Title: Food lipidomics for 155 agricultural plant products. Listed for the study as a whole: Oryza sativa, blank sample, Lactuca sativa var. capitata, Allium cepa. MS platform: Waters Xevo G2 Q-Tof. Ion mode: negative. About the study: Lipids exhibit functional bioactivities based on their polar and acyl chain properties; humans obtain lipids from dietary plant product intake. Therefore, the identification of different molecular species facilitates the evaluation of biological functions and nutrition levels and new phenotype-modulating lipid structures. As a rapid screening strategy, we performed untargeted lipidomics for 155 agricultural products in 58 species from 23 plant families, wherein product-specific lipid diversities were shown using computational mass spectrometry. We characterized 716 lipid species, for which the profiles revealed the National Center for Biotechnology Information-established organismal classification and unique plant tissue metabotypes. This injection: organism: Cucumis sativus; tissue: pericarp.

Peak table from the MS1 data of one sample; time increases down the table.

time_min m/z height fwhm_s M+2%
7.53 320.7226 2.5e2 2 -
7.53 951.5183 2.5e2 3 -
7.53 789.4102 2.0e2 5 -
7.54 944.7650 3.5e2 3 -
7.54 673.4726 2.4e2 2 -
7.54 159.9783 2.7e2 1 -
7.55 1448.9703 2.3e2 2 -
7.55 146.9675 2.2e2 3 -
7.55 943.7637 4.3e2 3 -
7.55 219.8437 2.6e2 3 -
7.56 322.7169 3.5e2 3 -
7.56 107.0248 2.0e2 4 -
7.56 938.5495 2.0e2 2 -
7.56 729.4193 2.2e2 1 -
7.57 195.8096 5.4e2 2 -
7.57 951.5024 4.2e2 3 -
7.57 1423.9738 2.9e2 2 -
7.57 778.4328 2.5e2 3 -
7.57 148.0553 2.4e2 3 -
7.58 144.8843 3.9e2 7 -
7.58 767.4230 2.0e2 2 -
7.58 672.4765 4.6e2 3 -
7.58 199.8074 3.3e2 3 -
7.58 758.4608 2.2e2 2 -
7.59 670.4607 7.1e2 3 -
7.59 101.9338 2.8e2 3 -
7.59 123.0566 2.6e2 3 -
7.59 106.0382 3.8e2 2 -
7.59 1445.9346 3.3e2 1 -
7.59 754.4438 3.2e2 2 -
7.59 1449.9704 2.1e2 2 -
7.59 300.2053 1.9e2 2 -
7.60 732.4467 3.1e2 4 -
7.60 697.4785 2.8e2 1 -
7.60 195.8151 4.0e2 3 -
7.60 430.6438 2.2e2 3 -
7.60 162.8917 2.0e2 2 -
7.61 1426.0034 2.0e2 4 -
7.61 937.5360 5.1e2 5 -
7.61 696.4720 3.4e2 3 -
7.61 299.2008 5.4e2 2 -
7.62 870.6117 3.6e2 2 -
7.62 732.4565 3.4e2 3 -
7.62 159.9765 4.6e2 1 -
7.62 754.4310 3.7e2 5 -
7.62 770.3958 3.0e2 3 -
7.63 110.0355 2.5e2 2 -
7.64 697.4976 3.3e2 3 -
7.64 1448.9757 2.9e2 1 -
7.64 134.0373 2.6e2 3 -
7.64 1451.9988 2.4e2 3 -
7.64 320.7172 4.3e2 2 -
7.64 123.0569 3.4e2 3 -
7.64 938.5448 2.4e2 4 -
7.65 130.0364 4.0e2 2 -
7.65 1287.9573 2.6e2 5 -
7.65 732.4624 2.3e2 2 -
7.65 121.0398 2.1e2 5 -
7.65 870.6293 3.6e2 2 -
7.66 1288.9777 3.8e2 2 -
7.66 672.4817 5.7e2 4 -
7.66 138.0209 3.7e2 1 -
7.66 698.4855 2.0e2 2 -
7.66 101.9340 2.6e2 2 -
7.67 146.9678 2.5e2 2 -
7.67 870.6100 2.5e2 3 -
7.68 160.8457 3.1e2 2 -
7.68 257.8207 2.0e2 3 -
7.68 938.5285 3.7e2 1 -
7.68 136.0534 2.3e2 4 -
7.68 735.4570 2.2e2 4 -
7.68 137.0097 1.9e2 3 -
7.69 219.8485 2.6e2 3 -
7.69 148.0510 2.5e2 2 -
7.69 732.4518 2.1e2 3 -
7.69 187.9443 2.1e2 2 -
7.70 199.8085 4.5e2 3 -
7.70 146.8783 3.3e2 2 -
7.70 1451.9848 2.1e2 2 -
7.71 840.5837 2.4e2 2 -
7.71 322.7217 3.2e2 2 -
7.71 969.7875 2.6e2 2 -
7.71 694.4543 5.9e2 4 -
7.71 199.8046 4.1e2 2 -
7.71 320.7199 3.3e2 1 -
7.71 970.7890 3.2e2 2 -
7.71 734.4634 2.5e2 3 -
7.71 1116.8657 2.3e2 2 -
7.72 485.2967 2.0e2 1 -
7.73 672.4732 5.5e2 4 -
7.73 692.4301 5.2e2 3 -
7.73 144.8795 2.3e2 3 -
7.73 159.9778 2.1e2 2 -
7.74 106.0430 3.6e2 2 -
7.74 696.4784 3.2e2 3 -
7.74 257.8250 2.5e2 3 -
7.74 755.4353 2.4e2 4 -
7.74 697.4880 4.6e2 3 -
7.74 121.0428 2.8e2 2 -
7.75 142.8825 3.6e2 1 -
